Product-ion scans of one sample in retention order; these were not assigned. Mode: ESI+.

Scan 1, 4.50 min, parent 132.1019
* 86.096/206
* 132.102/1000

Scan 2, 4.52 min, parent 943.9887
* 320.847/73
* 333.205/104
* 419.809/124
* 566.142/102
* 595.532/46
* 943.985/1000

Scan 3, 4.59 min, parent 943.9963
* 251.134/185
* 327.008/141
* 445.183/151
* 502.755/115
* 521.932/104
* 575.978/125
* 632.719/168
* 677.000/162
* 680.903/141
* 776.888/226
* 840.765/47
* 943.986/1000

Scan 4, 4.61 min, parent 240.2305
* 149.129/1000

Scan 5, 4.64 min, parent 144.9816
* 103.071/91
* 104.010/177
* 121.964/1000
* 144.980/605

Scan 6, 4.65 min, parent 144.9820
* 121.966/832
* 128.039/45
* 144.980/1000

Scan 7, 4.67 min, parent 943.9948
* 162.109/186
* 195.105/132
* 259.104/139
* 372.772/47
* 375.043/275
* 384.255/95
* 424.186/163
* 643.017/81
* 765.887/68
* 790.876/139
* 835.651/47
* 908.212/112
* 943.991/1000

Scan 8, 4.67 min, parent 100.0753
* 100.039/110
* 100.076/1000
* 100.109/209

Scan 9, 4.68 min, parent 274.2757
* 97.099/39
* 105.056/39
* 183.063/29
* 198.117/10
* 227.124/35
* 230.244/32
* 258.099/38
* 274.277/1000

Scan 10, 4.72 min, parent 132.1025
* 86.099/367
* 132.103/1000

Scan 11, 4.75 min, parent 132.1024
* 86.095/231
* 132.104/1000

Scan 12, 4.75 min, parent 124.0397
* 124.038/1000
* 124.081/474

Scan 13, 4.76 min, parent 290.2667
* 130.998/818
* 242.255/1000
* 271.127/818

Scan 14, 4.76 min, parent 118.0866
* 118.085/1000

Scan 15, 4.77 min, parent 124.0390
* 123.080/637
* 124.038/1000
* 124.086/700

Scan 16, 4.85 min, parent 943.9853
* 264.956/197
* 265.185/256
* 349.201/167
* 407.910/232
* 533.303/187
* 537.946/340
* 611.179/123
* 639.100/103
* 672.840/167
* 784.830/192
* 866.858/182
* 888.205/54
* 941.182/217
* 943.991/1000

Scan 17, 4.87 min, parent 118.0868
* 118.086/1000
* 118.125/124

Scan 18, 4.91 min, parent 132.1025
* 86.097/523
* 113.060/313
* 113.960/89
* 132.099/1000

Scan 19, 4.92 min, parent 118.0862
* 118.083/1000
* 118.133/119

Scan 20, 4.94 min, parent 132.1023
* 86.103/210
* 132.100/1000

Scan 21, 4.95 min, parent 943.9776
* 352.848/1000
* 392.951/883
* 435.119/833
* 563.751/684
* 599.118/633
* 812.081/533
* 850.031/450
* 888.809/317
* 896.418/600
* 896.799/517
* 940.945/583

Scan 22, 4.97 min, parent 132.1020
* 86.095/306
* 132.101/1000

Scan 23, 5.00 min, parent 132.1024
* 86.095/487
* 132.104/1000

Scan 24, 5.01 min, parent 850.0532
* 227.926/150
* 245.932/132
* 247.927/103
* 276.977/134
* 284.954/109
* 299.925/154
* 315.898/98
* 320.923/83
* 324.171/80
* 411.040/83
* 432.970/125
* 451.960/85
* 480.006/170
* 543.978/89
* 563.964/89
* 583.961/201
* 592.918/91
* 628.002/78
* 655.264/109
* 656.903/96
* 675.972/346
* 676.221/100
* 676.990/123
* 714.954/109
* 808.001/1000
* 808.991/297
* 810.045/91
* 833.039/87

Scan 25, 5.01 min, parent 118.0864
* 100.076/137
* 118.089/1000

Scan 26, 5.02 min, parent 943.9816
* 134.999/146
* 212.102/128
* 243.003/112
* 247.137/91
* 249.042/43
* 279.041/146
* 397.964/94
* 438.223/61
* 458.825/161
* 577.257/137
* 705.045/195
* 741.295/61
* 761.824/182
* 768.708/146
* 801.866/33
* 925.271/112
* 943.981/1000

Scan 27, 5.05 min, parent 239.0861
* 93.068/772
* 156.101/494
* 167.066/1000
* 179.026/975

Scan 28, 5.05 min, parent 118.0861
* 100.075/126
* 118.086/1000

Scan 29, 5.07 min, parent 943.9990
* 255.141/67
* 284.284/35
* 306.844/92
* 322.126/33
* 333.159/124
* 343.136/32
* 383.218/87
* 412.228/62
* 512.030/92
* 514.804/72
* 521.919/69
* 646.797/67
* 680.047/53
* 687.027/60
* 746.222/20
* 766.971/79
* 904.754/55
* 926.967/67
* 929.067/65
* 944.003/1000

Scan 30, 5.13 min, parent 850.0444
* 245.945/128
* 248.913/177
* 278.813/132
* 297.922/94
* 319.123/116
* 320.922/75
* 385.958/98
* 429.235/114
* 429.934/112
* 451.965/110
* 517.864/114
* 543.980/106
* 548.925/136
* 560.962/67
* 563.184/148
* 583.976/130
* 635.977/236
* 655.991/110
* 675.976/226
* 736.038/110
* 765.953/98
* 768.999/71
* 792.002/77
* 808.007/1000
* 808.985/218
* 809.993/94
* 847.179/91
* 850.044/508

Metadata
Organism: Homo sapiens
Instrument: maXis
This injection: blank injection
Sample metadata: material: facial skin swab
Project: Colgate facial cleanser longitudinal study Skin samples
